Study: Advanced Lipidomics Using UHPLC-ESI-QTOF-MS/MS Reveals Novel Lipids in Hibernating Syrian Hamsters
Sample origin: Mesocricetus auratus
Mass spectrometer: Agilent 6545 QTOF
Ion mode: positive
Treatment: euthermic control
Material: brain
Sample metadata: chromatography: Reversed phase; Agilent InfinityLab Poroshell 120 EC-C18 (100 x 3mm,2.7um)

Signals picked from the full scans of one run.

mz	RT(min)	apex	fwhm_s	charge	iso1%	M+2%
614.483	11.91	3.7e3	415	-	-	-
516.418	11.91	3.5e3	42	1	33	-
856.732	11.91	3.3e3	4	-	-	-
729.628	11.91	2.3e3	10	-	-	-
523.511	11.91	2.3e3	17	1	54	-
483.409	11.91	2.3e3	422	-	-	-
641.508	11.91	2.1e3	15	1	51	-
629.550	11.91	2.1e3	16	-	-	-
823.512	11.91	1.6e3	17	-	-	-
672.527	11.91	1.3e3	128	-	-	-
952.641	11.91	1.3e3	7	-	-	-
591.463	11.91	1.2e3	24	-	-	-
327.201	11.91	1.2e3	59	-	-	-
410.325	11.91	1.2e3	13	-	-	-
150.113	11.91	9.4e2	11	-	-	-
558.437	11.91	9.1e2	12	-	-	-
643.527	11.92	3.1e3	6	-	-	-
636.639	11.92	2.7e3	6	-	-	-
1173.320	11.92	1.9e3	4	-	-	-
151.096	11.92	1.8e3	85	-	-	-
753.638	11.92	1.6e3	18	-	-	-
1171.320	11.92	1.6e3	4	-	-	-
469.393	11.92	1.6e3	424	-	-	-
1012.662	11.92	1.2e3	6	-	-	-
726.608	11.92	1.0e3	8	-	-	-
638.572	11.94	5.1e3	6	1	54	-
831.682	11.94	3.9e3	8	-	-	-
602.586	11.94	3.6e3	7	-	-	-
826.569	11.94	2.7e3	7	1	70	-
579.581	11.94	2.1e3	10	-	-	-
688.591	11.94	1.9e3	8	-	-	-
936.651	11.94	1.9e3	5	-	-	-
622.605	11.94	1.4e3	6	-	-	-
544.454	11.94	1.2e3	18	-	-	-
580.580	11.96	1.5e3	14	-	-	-
655.601	11.96	1.3e3	9	-	-	-
682.624	11.96	1.2e3	20	-	-	-
812.614	11.97	4.4e3	5	-	-	-
741.600	11.97	3.7e3	14	-	-	-
540.530	11.97	1.9e3	13	-	-	-
622.523	11.97	1.8e3	32	-	-	-
333.335	11.97	1.5e3	420	-	-	-
755.616	11.99	4.5e3	15	-	-	-
769.631	11.99	4.3e3	15	-	-	-
766.575	11.99	3.7e3	6	-	-	-
583.565	11.99	3.1e3	6	-	-	-
920.641	11.99	2.5e3	8	-	-	-
628.550	11.99	2.3e3	9	-	-	-
935.656	11.99	2.1e3	4	-	-	-
754.642	11.99	1.5e3	16	-	-	-
758.646	11.99	1.4e3	5	-	-	-
682.629	11.99	1.4e3	16	-	-	-
566.564	11.99	1.3e3	31	-	-	-
711.589	11.99	1.2e3	15	-	-	-
547.400	11.99	1.1e3	28	-	-	-
926.781	11.99	9.1e2	11	-	-	-
792.590	12.01	3.4e3	4	-	-	-
839.701	12.01	3.3e3	10	-	-	-
921.639	12.01	3.1e3	5	1	76	-
894.622	12.01	2.3e3	7	1	53	-
788.556	12.01	2.3e3	11	-	-	-
740.639	12.01	2.3e3	15	1	72	-
772.618	12.01	2.2e3	5	-	-	-
585.445	12.01	2.1e3	33	-	-	-
743.617	12.01	1.6e3	29	-	-	-
729.604	12.01	1.2e3	14	-	-	-
571.430	12.01	1.2e3	53	-	-	-
456.285	12.01	1.1e3	5	-	-	-
550.628	12.02	4.5e3	24	1	48	-
868.679	12.02	2.9e3	5	1	67	-
768.658	12.02	1.8e3	19	-	-	-
833.610	12.02	1.5e3	4	-	-	-
752.659	12.02	1.3e3	28	-	-	-
695.631	12.02	1.2e3	17	-	-	-
599.460	12.04	3.0e3	36	-	-	-
643.597	12.04	2.9e3	7	-	-	-
664.591	12.04	2.1e3	9	-	-	-
602.572	12.04	2.0e3	4	-	-	-
715.588	12.04	1.4e3	21	-	-	-
759.523	12.04	1.3e3	14	-	-	-
525.498	12.04	1.2e3	20	-	-	-
621.520	12.06	3.7e3	35	-	-	-
724.690	12.06	3.4e3	4	1	51	-
670.580	12.06	3.3e3	8	1	41	-
737.538	12.06	2.7e3	23	1	51	-
845.680	12.06	2.6e3	9	-	-	-
787.553	12.06	2.4e3	33	-	-	-
537.533	12.06	2.3e3	29	1	44	-
806.684	12.06	2.3e3	8	-	-	-
242.284	12.06	1.2e3	163	-	-	-
563.467	12.06	1.2e3	6	-	-	-
637.586	12.06	1.1e3	26	-	-	-
750.556	12.06	1.1e3	5	-	-	-
807.684	12.07	2.9e3	7	-	-	-
781.667	12.07	2.8e3	13	-	-	-
680.480	12.07	2.7e3	30	-	-	-
656.593	12.07	2.7e3	4	-	-	-
608.606	12.07	2.4e3	16	-	-	-
104.107	12.07	1.8e3	29	-	-	-
753.667	12.07	1.4e3	20	-	-	-
357.147	12.07	1.2e3	5	-	-	-
607.572	12.07	1.1e3	17	-	-	-
443.342	12.07	9.8e2	5	-	-	-
533.443	12.09	5.1e3	33	-	-	-
697.652	12.09	4.5e3	28	-	-	-
677.547	12.09	2.9e3	4	-	-	-
953.734	12.09	2.9e3	7	1	88	-
623.572	12.09	2.5e3	10	-	-	-
655.564	12.09	1.8e3	12	-	-	-
298.347	12.09	1.6e3	45	-	-	-
568.547	12.09	1.3e3	10	-	-	-
553.370	12.09	1.2e3	10	-	-	-
800.249	12.09	9.9e2	7	-	-	-
690.605	12.10	3.5e3	5	-	-	-
867.734	12.10	2.2e3	12	-	-	-
169.967	12.10	1.1e3	318	-	-	-
799.248	12.10	1.1e3	11	-	-	-
725.639	12.10	9.6e2	4	-	-	-
872.652	12.12	4.8e3	4	1	56	-
600.470	12.12	3.4e3	421	-	-	-
884.572	12.12	3.4e3	5	-	-	-
937.739	12.12	3.3e3	4	1	74	-
948.671	12.12	3.3e3	4	-	-	-
892.668	12.12	2.5e3	8	1	53	-
756.622	12.12	2.4e3	7	-	-	-
771.644	12.12	2.2e3	10	-	-	-
770.639	12.12	1.9e3	8	-	-	-
954.659	12.12	1.7e3	4	-	-	-
415.274	12.12	1.6e3	14	-	-	-
444.308	12.12	1.5e3	19	-	-	-
396.308	12.12	1.1e3	25	-	-	-
613.476	12.14	3.6e3	46	-	-	-
910.590	12.14	2.1e3	5	-	-	-
858.701	12.14	1.9e3	4	-	-	-
893.753	12.14	1.5e3	13	1	64	-
753.633	12.14	1.5e3	12	-	-	-
674.604	12.14	1.4e3	6	-	-	-
900.566	12.14	1.3e3	4	-	-	-
683.596	12.14	1.1e3	18	-	-	-
653.549	12.14	1.1e3	8	-	-	-
403.234	12.14	1.0e3	101	-	-	-
856.679	12.15	4.5e3	6	1	60	-
848.691	12.15	3.3e3	3	-	-	-
832.614	12.15	3.0e3	7	-	-	-
846.621	12.15	2.4e3	27	-	-	-
763.553	12.15	1.6e3	7	-	-	-
854.594	12.15	1.6e3	13	-	-	-
534.443	12.15	1.6e3	38	-	-	-
627.532	12.15	1.5e3	4	-	-	-
539.514	12.15	1.3e3	19	-	-	-
615.571	12.15	1.2e3	17	-	-	-
605.549	12.17	4.6e3	5	-	-	-
859.713	12.17	2.0e3	8	-	-	-
896.766	12.17	1.9e3	4	-	-	-
980.849	12.17	1.5e3	11	-	-	-
642.590	12.17	1.3e3	6	-	-	-
862.700	12.17	1.3e3	5	-	-	-
681.612	12.17	1.3e3	8	-	-	-
767.433	12.17	1.1e3	8	-	-	-
628.547	12.17	1.1e3	11	-	-	-
833.241	12.17	8.8e2	6	-	-	-
372.321	12.17	8.8e2	60	-	-	-
916.683	12.19	2.2e3	4	-	-	-
599.573	12.19	2.1e3	5	-	-	-
666.607	12.19	2.0e3	4	-	-	-
671.558	12.19	2.0e3	5	-	-	-
667.602	12.19	1.6e3	12	-	-	-
755.642	12.19	1.1e3	13	-	-	-
709.644	12.19	9.5e2	6	-	-	-
622.614	12.20	4.4e3	4	-	-	-
644.595	12.20	3.6e3	4	-	-	-
603.532	12.20	2.5e3	6	-	-	-
551.542	12.20	2.2e3	19	1	47	-
797.695	12.20	1.5e3	15	-	-	-
712.690	12.20	1.4e3	6	-	-	-
616.584	12.20	1.3e3	7	-	-	-
447.346	12.20	1.3e3	347	-	-	-
768.672	12.20	9.6e2	13	-	-	-
632.578	12.20	8.4e2	13	-	-	-
166.159	12.20	8.2e2	16	-	-	-
553.530	12.22	2.9e3	70	-	-	-
872.636	12.22	1.7e3	18	-	-	-
868.603	12.22	1.3e3	33	-	-	-
625.608	12.22	1.2e3	10	-	-	-
495.477	12.22	7.9e2	6	-	-	-
133.086	12.22	7.2e2	9	-	-	-
868.663	12.24	4.2e3	3	-	-	-
857.720	12.24	3.7e3	5	1	54	-
697.610	12.24	3.4e3	12	1	54	-
656.583	12.24	3.0e3	12	1	52	-
878.705	12.24	3.0e3	6	1	63	-
776.653	12.24	2.8e3	7	1	57	-
856.719	12.24	2.4e3	6	-	-	-
568.561	12.24	1.5e3	20	-	-	-
769.665	12.24	1.2e3	18	-	-	-
861.722	12.24	1.1e3	9	-	-	-
398.233	12.24	1.1e3	138	-	-	-
772.622	12.25	4.7e3	5	1	61	-
842.710	12.25	4.2e3	4	-	-	-
824.714	12.25	2.9e3	21	-	-	-
820.618	12.25	2.4e3	4	-	-	-
811.606	12.25	2.0e3	4	-	-	-
794.603	12.25	1.7e3	5	-	-	-
847.625	12.25	1.4e3	31	-	-	-
196.181	12.25	1.1e3	358	-	-	-
785.663	12.25	1.1e3	12	-	-	-
163.968	12.27	2.4e3	116	-	-	-
841.719	12.27	2.0e3	8	-	-	-
920.310	12.27	1.6e3	4	-	-	-
922.310	12.27	1.3e3	4	-	-	-
659.513	12.27	8.6e2	346	-	-	-
862.713	12.29	2.2e3	4	-	-	-
607.612	12.29	1.2e3	18	-	-	-
569.433	12.29	9.6e2	7	-	-	-
419.351	12.29	9.1e2	11	-	-	-
158.154	12.29	8.9e2	340	-	-	-
476.417	12.29	8.7e2	4	-	-	-
323.163	12.29	6.9e2	9	-	-	-
589.530	12.30	3.4e3	23	1	42	-
902.731	12.30	3.1e3	5	1	53	-
818.663	12.30	2.8e3	9	1	65	-
866.661	12.30	2.3e3	6	1	65	-
928.748	12.30	2.1e3	7	1	56	-
892.675	12.30	1.7e3	6	-	-	-
724.659	12.30	1.6e3	4	-	-	-
991.937	12.30	1.2e3	30	1	79	-
799.673	12.30	1.1e3	6	-	-	-
650.644	12.32	4.9e3	4	-	-	-
682.681	12.32	4.0e3	4	1	39	-
672.626	12.32	2.9e3	4	1	52	-
809.699	12.32	1.9e3	22	-	-	-
674.611	12.32	1.8e3	5	-	-	-
695.538	12.32	1.4e3	4	-	-	-
826.708	12.32	1.3e3	9	-	-	-
679.564	12.32	1.3e3	4	-	-	-
119.089	12.32	1.1e3	59	-	-	-
1087.797	12.32	9.4e2	8	-	-	-
943.720	12.32	8.1e2	6	-	-	-
624.617	12.34	4.6e3	28	-	-	-
380.337	12.34	2.0e3	416	-	-	-
167.154	12.34	2.0e3	369	-	-	-
684.627	12.34	1.8e3	4	-	-	-
752.720	12.34	1.6e3	4	-	-	-
676.660	12.34	9.7e2	4	-	-	-
169.134	12.34	6.4e2	15	-	-	-
726.708	12.35	2.5e3	5	1	55	-
636.632	12.35	2.2e3	7	-	-	-
165.965	12.35	1.4e3	78	-	-	-
658.610	12.35	1.4e3	4	-	-	-
613.585	12.35	1.2e3	6	-	-	-
690.633	12.35	1.1e3	5	-	-	-
630.602	12.35	1.1e3	4	-	-	-
698.661	12.35	8.2e2	7	-	-	-
890.585	12.35	7.0e2	10	-	-	-
370.387	12.35	6.3e2	11	-	-	-
838.735	12.37	2.1e3	28	-	-	-
671.626	12.37	1.3e3	5	-	-	-
750.407	12.37	7.9e2	11	-	-	-
716.554	12.37	6.8e2	11	-	-	-
858.622	12.37	6.0e2	10	-	-	-
808.619	12.39	4.0e3	5	1	55	-
834.633	12.39	2.7e3	5	-	-	-
830.600	12.39	2.5e3	5	-	-	-
655.597	12.39	2.5e3	6	-	-	-
879.709	12.39	1.9e3	4	-	-	-
619.527	12.39	1.4e3	6	-	-	-
614.573	12.39	1.4e3	6	-	-	-
1035.781	12.39	1.3e3	6	1	76	-
811.711	12.39	1.3e3	28	-	-	-
621.628	12.39	1.0e3	28	-	-	-
723.660	12.39	8.4e2	20	-	-	-
148.097	12.39	8.2e2	27	-	-	-
623.502	12.39	7.8e2	4	-	-	-
635.500	12.39	7.7e2	11	-	-	-
409.372	12.39	7.6e2	19	-	-	-
458.324	12.39	7.6e2	6	-	-	-
817.713	12.40	3.9e3	6	1	59	-
823.713	12.40	2.5e3	30	-	-	-
842.695	12.40	1.1e3	12	-	-	-
444.308	12.40	8.8e2	19	-	-	-
515.006	12.40	7.9e2	9	-	-	-
433.284	12.40	7.3e2	18	-	-	-
817.650	12.40	6.1e2	6	-	-	-
655.563	12.42	2.2e3	6	-	-	-
671.537	12.42	1.6e3	5	-	-	-
957.735	12.42	1.4e3	17	1	58	-
625.610	12.42	1.1e3	14	-	-	-
651.607	12.42	8.3e2	8	-	-	-
884.704	12.44	1.2e3	9	-	-	-
711.627	12.44	1.0e3	26	-	-	-
108.081	12.44	6.4e2	12	-	-	-
673.573	12.45	4.6e3	4	1	45	-
689.547	12.45	3.3e3	4	1	42	-
647.557	12.45	3.1e3	4	-	-	-
663.532	12.45	2.3e3	4	-	-	-
852.749	12.45	2.2e3	31	1	69	47
633.581	12.45	1.0e3	7	-	-	-
841.724	12.45	8.7e2	8	-	-	-
415.273	12.45	8.5e2	204	-	-	-
683.630	12.45	7.1e2	4	-	-	-
767.432	12.45	6.7e2	12	-	-	-
709.646	12.45	6.5e2	6	-	-	-
696.694	12.47	1.5e3	5	-	-	-
825.719	12.47	1.4e3	11	-	-	-
746.563	12.47	1.1e3	47	-	-	-
971.751	12.47	8.7e2	14	1	79	-
798.693	12.47	6.7e2	9	-	-	-
869.754	12.47	6.4e2	10	-	-	-
519.001	12.47	6.3e2	7	-	-	-
858.695	12.49	2.0e3	8	1	64	-
666.686	12.49	1.8e3	4	-	-	-
579.573	12.49	1.7e3	21	-	-	-
983.765	12.49	1.2e3	4	-	-	-
712.682	12.49	1.1e3	6	-	-	-
226.992	12.49	8.2e2	11	-	-	-
659.595	12.49	8.1e2	5	-	-	-
693.652	12.49	7.2e2	17	-	-	-
1475.991	12.49	6.5e2	6	-	-	-
851.745	12.50	3.8e3	25	-	-	-
650.645	12.50	2.2e3	4	-	-	-
672.626	12.50	2.1e3	4	-	-	-
657.582	12.50	1.5e3	9	-	-	-
740.722	12.50	1.4e3	5	-	-	-
450.341	12.50	9.2e2	339	-	-	-
1502.004	12.50	9.1e2	6	-	-	-
724.658	12.50	7.8e2	13	-	-	-
666.641	12.50	7.7e2	11	-	-	-
771.645	12.50	7.5e2	8	-	-	-
465.332	12.50	7.2e2	19	-	-	-
895.768	12.50	7.0e2	23	-	-	-
649.518	12.50	6.4e2	4	-	-	-
427.388	12.50	6.4e2	17	-	-	-
652.412	12.50	6.3e2	39	-	-	-
168.151	12.50	5.8e2	8	-	-	-
725.641	12.52	4.4e3	7	1	50	-
684.614	12.52	2.5e3	7	-	-	-
823.663	12.52	1.5e3	4	-	-	-
1037.796	12.52	1.5e3	7	1	67	-
867.764	12.52	1.5e3	27	1	53	-
1068.349	12.52	1.4e3	6	1	95	97
627.601	12.52	1.1e3	8	-	-	-
800.657	12.52	9.2e2	7	1	65	-
653.637	12.52	8.5e2	8	-	-	-
1110.375	12.54	2.1e3	6	1	84	62
1109.375	12.54	1.8e3	5	-	-	-
465.029	12.54	6.0e2	23	-	-	-
837.729	12.55	3.1e3	21	-	-	-
830.698	12.55	2.0e3	7	1	54	-
753.547	12.55	1.8e3	5	-	-	-
702.658	12.55	1.1e3	4	-	-	-
580.578	12.55	9.5e2	24	-	-	-
953.793	12.55	8.2e2	10	1	71	-
1452.994	12.55	7.7e2	4	-	-	-
154.141	12.55	6.9e2	9	-	-	-
629.502	12.55	6.3e2	4	-	-	-
865.761	12.57	3.0e3	28	1	73	-
856.709	12.57	2.1e3	12	1	53	-
625.517	12.57	1.0e3	15	-	-	-
337.179	12.57	6.5e2	11	-	-	-
599.460	12.57	5.6e2	11	-	-	-
957.820	12.59	9.7e2	7	1	85	-
920.863	12.59	9.7e2	12	1	79	-
751.657	12.59	8.6e2	8	-	-	-
804.686	12.59	5.4e2	7	-	-	-
737.555	12.60	3.5e3	5	1	47	-
800.715	12.60	2.3e3	5	1	39	-
898.727	12.60	1.2e3	6	1	77	-
601.517	12.60	9.0e2	10	-	-	-
868.743	12.60	7.9e2	9	-	-	-
319.284	12.60	7.4e2	26	-	-	-
279.159	12.60	7.0e2	27	-	-	-
931.803	12.60	6.4e2	5	-	-	-
393.008	12.60	6.2e2	8	-	-	-
855.705	12.62	2.5e3	15	-	-	-
777.669	12.62	1.0e3	15	-	-	-
826.718	12.62	8.4e2	26	-	-	-
930.764	12.62	7.7e2	5	-	-	-
318.279	12.62	7.3e2	27	-	-	-
594.982	12.62	5.6e2	12	-	-	-
872.710	12.64	4.6e3	7	1	58	23
710.712	12.64	2.6e3	4	-	-	-
825.730	12.64	1.2e3	20	-	-	-
780.751	12.64	9.3e2	8	-	-	-
635.644	12.64	8.3e2	30	-	-	-
894.691	12.64	7.9e2	4	-	-	-
846.695	12.64	7.2e2	7	-	-	-
309.227	12.64	6.0e2	8	-	-	-
329.019	12.64	5.5e2	10	-	-	-
754.738	12.65	2.0e3	6	1	66	-
1183.392	12.65	2.0e3	5	1	81	107
685.625	12.65	1.6e3	8	1	48	-
1144.368	12.65	1.2e3	5	-	-	-
110.084	12.65	9.4e2	11	-	-	-
718.667	12.65	8.3e2	5	-	-	-
697.689	12.65	8.3e2	4	-	-	-
803.687	12.65	7.1e2	9	-	-	-
823.749	12.65	6.8e2	10	-	-	-
464.318	12.65	5.4e2	4	-	-	-
985.776	12.67	3.5e3	8	1	55	24
722.712	12.67	1.1e3	7	-	-	-
